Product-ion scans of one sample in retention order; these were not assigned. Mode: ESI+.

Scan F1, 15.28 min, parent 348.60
341.3478 [15]
332.3357 [14]
331.3358 [35]
330.3323 [100]
327.0797 [18]
326.9603 [15]
312.3316 [12]
297.2989 [13]
296.2953 [40]
210.1083 [36]
203.0527 [30]
185.0376 [13]
164.9258 [20]
106.0838 [14]
98.9804 [35]
73.0449 [15]
70.0644 [17]
57.0682 [14]

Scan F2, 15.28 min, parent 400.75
399.2336 [30]
399.1803 [22]
399.1691 [21]
398.2245 [100]
392.3050 [16]
385.2881 [19]
374.3612 [23]
372.3459 [17]
327.0746 [23]
312.3266 [23]
306.8580 [18]
283.2628 [37]
269.1467 [16]
255.2276 [18]
186.9137 [18]
180.8963 [15]
164.9203 [53]
152.0641 [19]

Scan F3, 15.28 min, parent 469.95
461.1804 [19]
460.1891 [44]
460.1771 [21]
459.1839 [100]
455.3085 [17]
451.2021 [25]
449.2749 [17]
448.2697 [29]
444.2130 [17]
443.2076 [47]
441.7961 [16]
338.7979 [17]
322.8308 [16]
306.8605 [16]
180.8925 [21]
164.9167 [64]
149.0241 [19]
142.9354 [16]

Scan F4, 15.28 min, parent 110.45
93.0416 [9]
91.0550 [6]
91.0524 [6]
81.0693 [4]
80.9720 [12]
79.0520 [8]
77.0368 [10]
69.0680 [5]
69.0412 [4]
67.0530 [11]
65.0394 [7]
65.0360 [9]
64.9262 [8]
62.9273 [28]
59.0717 [26]
58.0640 [100]
55.0533 [15]
51.0219 [4]

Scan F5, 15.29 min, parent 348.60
346.3300 [13]
341.3478 [14]
331.3409 [23]
330.3348 [100]
327.0796 [31]
326.9628 [15]
310.3425 [17]
298.3018 [12]
297.2965 [13]
296.2952 [39]
210.1082 [20]
203.0527 [14]
164.9185 [22]
133.0638 [11]
106.0838 [13]
98.9846 [37]
88.0739 [12]
70.0656 [19]

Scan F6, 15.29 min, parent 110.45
93.0443 [12]
93.0389 [5]
91.0524 [8]
80.9732 [12]
79.0533 [6]
79.0508 [6]
77.0356 [9]
67.0530 [14]
66.0338 [4]
66.0315 [4]
65.0371 [7]
64.9262 [7]
62.9284 [32]
59.0717 [34]
59.0674 [5]
58.0640 [100]
55.0533 [15]
51.0219 [4]

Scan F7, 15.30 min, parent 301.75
212.2380 [56]
210.1103 [55]
186.9156 [52]
186.9118 [56]
180.8906 [58]
164.9239 [86]
164.9203 [85]
164.9167 [100]
164.9131 [64]
161.0885 [51]
121.1047 [52]
109.0979 [52]
105.0669 [58]
91.0524 [68]
81.0680 [80]
71.0845 [52]
67.0530 [52]
57.0724 [51]

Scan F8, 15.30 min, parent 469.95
467.2082 [28]
461.1894 [54]
461.1683 [23]
460.1860 [26]
459.1868 [75]
459.1748 [100]
451.2110 [23]
448.2667 [23]
445.2224 [22]
444.2129 [22]
443.2016 [72]
306.8604 [18]
180.8943 [23]
164.9293 [44]
164.9167 [87]

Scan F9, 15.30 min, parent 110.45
93.0456 [9]
93.0415 [11]
91.0536 [8]
80.9719 [13]
79.0545 [8]
79.0520 [10]
77.0355 [10]
67.0529 [14]
66.0326 [5]
65.0371 [11]
64.9273 [7]
64.9251 [7]
62.9284 [32]
59.0717 [29]
58.0640 [100]
55.0533 [15]
51.0229 [5]
51.0209 [6]

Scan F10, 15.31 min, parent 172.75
135.0450 [21]
135.0417 [28]
109.1007 [22]
109.0978 [26]
107.0489 [24]
107.0460 [23]
91.0536 [25]
91.0509 [27]
81.0705 [28]
81.0679 [24]
79.0532 [23]
79.0507 [22]
77.0380 [25]
70.0644 [34]
67.0529 [100]
64.9262 [21]
62.9273 [40]
55.0533 [68]

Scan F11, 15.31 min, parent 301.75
298.3161 [50]
212.2378 [43]
212.2337 [60]
164.9292 [71]
164.9256 [100]
164.9202 [80]
164.9130 [43]
161.1008 [43]
161.0990 [43]
161.0955 [56]
135.0385 [44]
95.0837 [46]
91.0576 [43]
91.0523 [62]
69.0668 [44]
58.0629 [54]
57.0692 [35]
57.0671 [44]

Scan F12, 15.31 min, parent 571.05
563.2244 [15]
563.2011 [17]
549.2299 [21]
548.2303 [32]
547.2348 [79]
545.3088 [14]
536.2304 [18]
535.2296 [22]
533.2568 [19]
532.2556 [27]
531.2910 [14]
531.2521 [100]
519.1846 [39]
448.7866 [12]
396.7576 [12]
306.8528 [21]
180.8942 [17]
164.9184 [39]

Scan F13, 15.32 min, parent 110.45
93.0442 [14]
91.0536 [7]
91.0509 [7]
80.9719 [14]
79.0520 [8]
77.0380 [12]
77.0355 [9]
69.0680 [5]
67.0518 [12]
66.0326 [5]
65.0360 [9]
64.9262 [9]
62.9273 [25]
59.0717 [30]
58.0640 [100]
55.0533 [14]
53.0368 [5]
51.0239 [5]

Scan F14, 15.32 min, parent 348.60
346.3297 [45]
341.3423 [17]
331.3432 [32]
330.3371 [100]
328.0829 [17]
327.0793 [32]
326.9677 [26]
310.3522 [29]
310.3423 [26]
298.3040 [26]
296.2974 [44]
210.1081 [42]
203.0505 [28]
164.9184 [39]
133.0637 [17]
98.9845 [49]
88.0738 [22]
57.0681 [22]

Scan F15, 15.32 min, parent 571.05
563.2011 [16]
550.2404 [9]
549.2464 [17]
549.2332 [16]
548.2434 [23]
548.2204 [19]
547.2315 [95]
535.2296 [18]
533.2666 [14]
533.2374 [10]
532.2621 [31]
531.2586 [100]
519.1782 [12]
519.1622 [12]
306.8553 [11]
164.9202 [19]
89.0594 [9]

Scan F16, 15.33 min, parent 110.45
103.9532 [5]
93.0416 [11]
91.0523 [8]
80.9719 [13]
79.0533 [10]
77.0368 [11]
67.0529 [10]
66.0315 [4]
65.0383 [12]
64.9274 [7]
64.9251 [8]
62.9607 [5]
62.9273 [38]
59.0717 [27]
58.0640 [100]
55.0533 [15]
53.0369 [4]
51.0209 [5]

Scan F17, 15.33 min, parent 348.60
346.3378 [52]
346.3300 [54]
330.3322 [100]
330.3246 [39]
327.0795 [44]
310.3548 [43]
298.3139 [29]
298.3090 [31]
296.2952 [44]
296.2903 [38]
210.1082 [33]
210.1041 [31]
203.0546 [40]
164.9257 [45]
164.9185 [43]
133.0621 [31]
133.0605 [31]
98.9818 [46]

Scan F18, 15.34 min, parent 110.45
93.0443 [12]
93.0416 [9]
91.0523 [6]
91.0497 [5]
80.9719 [17]
79.0520 [7]
77.0380 [8]
69.0680 [4]
67.0564 [4]
67.0541 [7]
67.0518 [7]
65.0371 [8]
64.9285 [4]
64.9251 [9]
62.9273 [31]
59.0706 [26]
58.0640 [100]
55.0523 [11]

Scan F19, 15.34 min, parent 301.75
299.1971 [60]
281.0461 [60]
212.2379 [60]
212.2318 [60]
186.9156 [63]
164.9329 [60]
164.9275 [67]
164.9239 [100]
164.9203 [85]
164.9149 [65]
161.0991 [60]
161.0974 [60]
119.0848 [60]
109.1008 [60]
106.0650 [60]
91.0550 [93]
91.0523 [64]
55.0523 [48]

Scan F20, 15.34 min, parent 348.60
346.3352 [54]
331.3331 [29]
330.3475 [59]
330.3348 [100]
328.0781 [17]
327.0745 [50]
326.9653 [15]
298.3090 [27]
296.2903 [38]
256.2625 [19]
210.1041 [37]
203.0486 [27]
186.9118 [16]
185.0376 [19]
164.9167 [28]
133.0638 [17]
98.9804 [49]
69.0680 [19]

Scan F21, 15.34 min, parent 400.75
399.1830 [68]
399.1774 [55]
399.1690 [57]
398.2328 [42]
398.2272 [58]
398.2188 [35]
398.2132 [32]
372.3403 [40]
354.3306 [31]
327.0821 [38]
327.0745 [36]
283.2556 [29]
186.9098 [35]
180.8924 [33]
164.9311 [37]
164.9203 [100]
164.9149 [81]
89.0594 [29]

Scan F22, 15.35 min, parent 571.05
565.1987 [6]
564.2113 [5]
563.2281 [9]
563.1948 [16]
550.2341 [4]
549.2303 [16]
548.2273 [27]
547.2285 [87]
547.1990 [6]
535.2300 [6]
533.2637 [10]
532.2722 [20]
532.2592 [30]
531.2621 [100]
519.1818 [5]
411.3060 [4]
164.9185 [8]
133.0848 [5]

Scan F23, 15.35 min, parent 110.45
93.0471 [6]
93.0417 [10]
91.0524 [9]
80.9720 [19]
79.0533 [8]
79.0508 [7]
77.0406 [5]
77.0381 [9]
70.0633 [5]
67.0530 [11]
66.0316 [6]
65.0372 [9]
64.9252 [9]
62.9274 [32]
59.0718 [33]
59.0675 [6]
58.0641 [100]
55.0534 [15]

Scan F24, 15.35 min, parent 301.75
212.2361 [53]
186.9138 [50]
180.8926 [50]
164.9294 [83]
164.9240 [52]
164.9186 [100]
164.9132 [50]
161.0993 [56]
161.0939 [50]
161.0904 [52]
107.0839 [50]
105.0655 [50]
91.0538 [93]
91.0511 [58]
69.0693 [50]
57.0703 [50]
57.0682 [53]
55.0555 [53]

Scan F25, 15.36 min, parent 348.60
346.3329 [50]
346.3250 [34]
330.3376 [100]
328.0758 [35]
327.0773 [38]
298.3190 [37]
298.3117 [29]
298.3069 [38]
296.3003 [33]
296.2954 [73]
210.1084 [41]
210.1043 [29]
203.0508 [29]
164.9168 [35]
98.9846 [43]
98.9818 [39]
98.9791 [31]
73.0461 [33]

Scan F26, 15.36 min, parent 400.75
399.1890 [28]
399.1750 [51]
398.2275 [40]
398.2191 [36]
392.3135 [25]
372.3542 [45]
327.0849 [27]
327.0798 [26]
327.0722 [43]
283.2629 [56]
186.9119 [34]
186.9081 [26]
184.8850 [25]
180.8888 [32]
164.9313 [28]
164.9186 [100]
89.0555 [39]
73.0485 [27]

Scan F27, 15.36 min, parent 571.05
565.2026 [4]
565.1859 [4]
564.2119 [5]
563.1986 [14]
550.2379 [5]
549.2341 [11]
548.2344 [21]
547.2291 [93]
535.2272 [4]
533.2609 [10]
532.2564 [23]
531.2885 [8]
531.2562 [100]
411.3092 [4]
306.8533 [4]
164.9222 [5]
164.9150 [6]
133.0866 [4]

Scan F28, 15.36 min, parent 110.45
93.0430 [13]
91.0511 [6]
80.9733 [21]
80.9708 [21]
79.0533 [10]
79.0508 [6]
77.0369 [9]
67.0530 [11]
67.0507 [9]
66.0327 [6]
65.0361 [11]
64.9263 [8]
62.9619 [6]
62.9274 [32]
59.0718 [34]
58.0641 [100]
55.0523 [14]
51.0220 [6]

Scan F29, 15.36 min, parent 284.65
279.0894 [61]
201.0494 [72]
201.0454 [89]
164.9222 [48]
164.9186 [61]
133.0639 [43]
133.0574 [41]
123.1152 [42]
95.0839 [100]
93.0687 [59]
81.0693 [50]
81.0668 [81]
71.0858 [47]
71.0822 [65]
69.0681 [44]
67.0530 [55]
57.0693 [74]
57.0672 [95]

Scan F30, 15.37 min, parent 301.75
299.2047 [65]
212.2340 [100]
210.1064 [65]
186.9119 [65]
164.9313 [88]
164.9258 [92]
164.9222 [95]
164.9186 [94]
164.9132 [100]
161.0957 [91]
161.0922 [81]
109.0994 [76]
95.0852 [66]
91.0564 [64]
91.0538 [82]
91.0511 [97]
81.0681 [93]
57.0693 [65]

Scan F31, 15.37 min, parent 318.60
251.0490 [53]
251.0423 [62]
233.0362 [39]
233.0320 [53]
229.0992 [50]
228.0953 [42]
228.0910 [33]
215.0286 [92]
215.0245 [86]
215.0204 [100]
153.0751 [33]
153.0699 [67]
153.0647 [67]
152.0590 [97]
98.9832 [41]
98.9805 [55]
77.0406 [41]
77.0369 [40]

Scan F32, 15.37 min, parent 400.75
399.2226 [34]
399.1806 [44]
399.1750 [30]
398.2359 [27]
398.2247 [31]
398.2191 [28]
385.2305 [27]
372.3380 [25]
327.0798 [33]
327.0722 [29]
283.2606 [27]
180.8945 [36]
180.8907 [24]
164.9313 [28]
164.9276 [28]
164.9222 [55]
164.9168 [100]
73.0449 [29]

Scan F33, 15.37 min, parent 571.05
565.1993 [5]
564.2085 [4]
563.1986 [19]
550.2281 [3]
549.2308 [14]
548.2410 [21]
547.2356 [94]
547.2028 [4]
535.2239 [4]
533.2642 [10]
532.2629 [23]
531.2594 [100]
519.1790 [3]
411.3092 [3]
164.9186 [6]

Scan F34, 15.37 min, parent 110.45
103.9519 [4]
93.0416 [10]
91.0524 [5]
80.9720 [23]
79.0533 [8]
77.0381 [11]
67.0518 [8]
66.0327 [4]
65.0372 [8]
64.9263 [8]
62.9563 [7]
62.9284 [31]
59.0707 [25]
58.0641 [100]
55.0554 [7]
55.0534 [10]
55.0513 [8]
51.0209 [4]

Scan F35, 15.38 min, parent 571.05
564.2050 [4]
563.1984 [15]
549.2339 [11]
548.2408 [18]
547.2289 [89]
533.2640 [6]
532.2660 [24]
531.2592 [100]
411.3120 [4]
164.9168 [3]

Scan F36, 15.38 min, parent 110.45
93.0430 [9]
91.0524 [6]
80.9720 [27]
79.0521 [7]
77.0368 [8]
69.0447 [5]
67.0530 [10]
66.0327 [5]
65.0383 [7]
65.0360 [8]
64.9263 [8]
62.9607 [5]
62.9284 [24]
59.0718 [26]
58.0641 [100]
55.0554 [6]
55.0534 [9]
51.0209 [6]

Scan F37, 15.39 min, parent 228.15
214.2203 [54]
214.2141 [60]
165.0520 [51]
119.0818 [62]
109.1009 [50]
93.0660 [94]
93.0633 [46]
91.0551 [82]
91.0524 [73]
83.0480 [45]
81.0680 [91]
79.0546 [67]
79.0521 [71]
77.0356 [91]
67.0530 [47]
67.0507 [47]
57.0682 [98]
55.0523 [100]

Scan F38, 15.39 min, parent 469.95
467.2084 [69]
463.3174 [23]
461.1805 [24]
459.1840 [100]
448.2669 [33]
447.3549 [68]
445.2878 [36]
443.2136 [77]
443.1929 [48]
441.2947 [27]
389.3467 [31]
355.0738 [23]
344.2902 [28]
311.0924 [23]
306.8507 [29]
164.9204 [68]
126.0515 [23]

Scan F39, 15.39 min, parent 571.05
565.2057 [5]
564.2150 [3]
564.1983 [3]
563.2084 [18]
549.2306 [12]
548.2342 [22]
547.2650 [4]
547.2322 [98]
533.2575 [7]
532.2595 [26]
531.2560 [100]
411.3091 [4]
164.9168 [4]

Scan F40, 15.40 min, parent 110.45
98.9819 [6]
93.0471 [5]
93.0417 [10]
91.0525 [8]
80.9721 [26]
79.0521 [10]
77.0406 [5]
77.0381 [10]
67.0542 [9]
67.0519 [10]
66.0327 [5]
65.0372 [8]
64.9252 [9]
62.9619 [8]
62.9274 [34]
59.0718 [29]
58.0641 [100]
55.0534 [14]

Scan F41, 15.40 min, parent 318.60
251.0446 [56]
251.0402 [49]
233.0342 [45]
229.0993 [21]
229.0930 [19]
228.0975 [18]
228.0933 [26]
228.0891 [25]
228.0848 [20]
215.0287 [54]
215.0226 [100]
153.0734 [42]
153.0665 [85]
152.0625 [62]
152.0591 [86]
151.0498 [19]
77.0394 [37]
77.0369 [46]

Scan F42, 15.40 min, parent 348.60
330.3378 [79]
330.3250 [45]
328.0836 [96]
328.0786 [100]
327.0826 [37]
327.0775 [41]
296.2956 [37]
252.0488 [30]
216.0283 [61]
215.0226 [32]
210.1105 [36]
210.1044 [25]
203.0470 [35]
164.9277 [40]
164.9187 [29]
153.0665 [37]
152.0608 [28]
98.9805 [60]

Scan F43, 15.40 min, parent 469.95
468.2107 [26]
467.1997 [51]
463.3269 [24]
461.1779 [25]
460.1776 [29]
459.1784 [100]
455.3091 [27]
448.2762 [28]
447.3523 [51]
445.2823 [33]
445.2200 [21]
443.2052 [61]
441.2892 [22]
389.3415 [34]
344.2905 [26]
306.8559 [23]
164.9223 [78]
126.0516 [23]

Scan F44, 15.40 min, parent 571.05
565.2062 [4]
564.2122 [4]
563.2123 [12]
550.2317 [3]
549.2245 [10]
548.2347 [20]
547.2326 [96]
547.2031 [4]
533.2645 [7]
533.2482 [6]
532.2600 [21]
531.2565 [100]
164.9151 [3]

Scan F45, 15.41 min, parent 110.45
93.0431 [14]
91.0511 [5]
80.9721 [28]
79.0521 [7]
77.0381 [6]
77.0357 [6]
67.0530 [9]
65.0372 [9]
65.0350 [6]
64.9252 [8]
62.9619 [6]
62.9597 [5]
62.9274 [25]
59.0718 [28]
58.0641 [100]
55.0555 [8]
55.0534 [11]
51.0220 [6]

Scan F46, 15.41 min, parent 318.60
312.3667 [8]
309.0657 [8]
251.0446 [66]
234.0361 [10]
233.0364 [47]
229.0972 [24]
228.0891 [27]
216.0241 [16]
215.0246 [100]
175.0165 [9]
171.0794 [14]
168.0541 [28]
154.0703 [10]
153.0682 [97]
152.0591 [96]
151.0533 [14]
98.9819 [19]
77.0369 [54]

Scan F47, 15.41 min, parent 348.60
330.3404 [35]
330.3353 [47]
330.3276 [37]
329.0837 [24]
328.0811 [100]
328.0760 [86]
216.0283 [28]
216.0241 [31]
210.1065 [24]
203.0509 [25]
164.9205 [27]
154.0720 [31]
154.0668 [25]
153.0682 [33]
153.0648 [30]
153.0613 [27]
98.9847 [27]
98.9819 [46]

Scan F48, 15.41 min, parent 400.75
399.1836 [31]
399.1752 [32]
398.2222 [28]
398.2166 [25]
393.2986 [25]
385.2390 [38]
372.3436 [21]
327.0800 [35]
327.0724 [26]
306.8510 [23]
186.9120 [20]
180.8946 [26]
180.8889 [28]
164.9259 [31]
164.9205 [63]
164.9169 [100]
133.0818 [32]
89.0582 [38]

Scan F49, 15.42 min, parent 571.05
565.2062 [4]
564.2088 [4]
563.2123 [11]
563.1989 [11]
549.2245 [11]
548.2347 [22]
547.2326 [82]
533.2579 [7]
532.2632 [18]
531.2565 [100]
411.3038 [4]
164.9205 [4]

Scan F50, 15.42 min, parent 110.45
98.9833 [4]
93.0444 [10]
91.0525 [6]
80.9721 [23]
79.0534 [8]
77.0406 [6]
77.0369 [12]
67.0519 [10]
66.0327 [5]
65.0372 [10]
65.0338 [4]
64.9252 [7]
62.9630 [6]
62.9285 [27]
59.0718 [29]
58.0641 [100]
55.0524 [15]
51.0210 [4]

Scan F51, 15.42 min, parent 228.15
215.1234 [55]
214.2122 [42]
165.0539 [56]
129.0687 [46]
121.0616 [48]
107.0462 [47]
105.0685 [44]
105.0656 [45]
93.0715 [54]
93.0674 [100]
91.0525 [100]
81.0694 [56]
79.0534 [81]
77.0369 [82]
67.0530 [42]
57.0693 [57]
57.0672 [56]
55.0544 [72]

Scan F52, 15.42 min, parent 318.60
251.0446 [54]
233.0363 [40]
233.0321 [30]
229.0972 [21]
228.0975 [17]
228.0911 [25]
228.0869 [17]
228.0827 [11]
216.0282 [11]
215.0266 [100]
171.0776 [15]
168.0559 [13]
168.0504 [9]
153.0682 [71]
152.0608 [79]
151.0533 [9]
98.9833 [15]
77.0369 [46]

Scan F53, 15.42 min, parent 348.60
330.3403 [48]
329.0811 [22]
328.0836 [100]
327.0749 [13]
296.2907 [14]
252.0488 [23]
234.0360 [14]
216.0303 [33]
215.0246 [18]
210.1085 [29]
203.0529 [15]
164.9259 [20]
164.9151 [20]
154.0702 [32]
153.0665 [26]
152.0591 [24]
98.9833 [38]
77.0357 [15]

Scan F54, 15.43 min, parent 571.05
565.2062 [4]
564.2054 [4]
563.2122 [15]
550.2316 [3]
549.2376 [12]
548.2346 [21]
547.2325 [89]
535.2274 [5]
533.2612 [8]
532.2567 [19]
531.2564 [100]
519.1793 [3]
411.3123 [3]
164.9205 [5]

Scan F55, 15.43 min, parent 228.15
165.0539 [43]
119.0850 [42]
111.0421 [45]
105.0685 [42]
93.0674 [100]
91.0551 [78]
91.0525 [77]
81.0694 [41]
81.0668 [49]
79.0559 [45]
79.0521 [57]
77.0381 [83]
67.0530 [55]
58.0641 [45]
58.0620 [40]
57.0693 [75]
55.0544 [94]
55.0524 [71]

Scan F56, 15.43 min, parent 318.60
312.3617 [8]
252.0510 [6]
251.0468 [47]
234.0382 [7]
233.0342 [43]
229.1014 [22]
228.0933 [28]
216.0262 [9]
215.0246 [100]
175.0109 [9]
171.0812 [9]
168.0523 [13]
154.0702 [7]
153.0665 [71]
152.0608 [65]
151.0533 [11]
98.9847 [7]
77.0369 [43]

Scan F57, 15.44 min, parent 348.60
330.3378 [40]
329.0786 [19]
328.0785 [100]
327.0775 [31]
326.9632 [16]
296.2956 [14]
252.0488 [15]
234.0403 [19]
216.0282 [26]
215.0205 [17]
210.1064 [24]
203.0489 [15]
164.9151 [23]
154.0685 [16]
153.0647 [40]
152.0556 [14]
98.9819 [20]
77.0369 [16]

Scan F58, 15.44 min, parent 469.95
467.2027 [20]
461.1809 [17]
460.1746 [40]
459.1783 [100]
451.2592 [23]
451.2026 [28]
449.2754 [20]
448.2851 [22]
448.2613 [23]
447.3523 [26]
445.2822 [24]
444.2076 [18]
443.1962 [59]
441.7965 [20]
441.2892 [27]
180.8908 [21]
164.9151 [52]

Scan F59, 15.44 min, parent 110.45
93.0470 [8]
93.0443 [13]
80.9720 [23]
79.0533 [8]
77.0381 [10]
77.0356 [11]
67.0518 [12]
66.0326 [7]
65.0371 [9]
64.9262 [7]
64.9240 [8]
62.9607 [8]
62.9284 [37]
59.0707 [33]
58.0651 [100]
55.0533 [12]
55.0512 [14]
51.0209 [8]

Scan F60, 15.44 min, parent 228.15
155.0666 [50]
107.0475 [56]
105.0684 [52]
95.0838 [43]
93.0714 [70]
93.0687 [71]
93.0660 [65]
91.0524 [70]
81.0667 [51]
79.0558 [48]
79.0533 [71]
77.0368 [85]
67.0541 [44]
67.0518 [46]
57.0703 [60]
57.0682 [69]
57.0661 [75]
55.0523 [100]

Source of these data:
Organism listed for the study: Water
Study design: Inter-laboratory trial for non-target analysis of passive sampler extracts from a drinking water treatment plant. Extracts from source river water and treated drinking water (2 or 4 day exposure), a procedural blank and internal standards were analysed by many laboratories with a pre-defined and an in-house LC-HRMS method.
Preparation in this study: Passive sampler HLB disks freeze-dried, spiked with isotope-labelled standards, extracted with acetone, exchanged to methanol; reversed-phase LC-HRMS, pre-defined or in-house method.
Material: drinking water passive sampler extract
Method: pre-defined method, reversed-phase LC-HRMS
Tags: Network
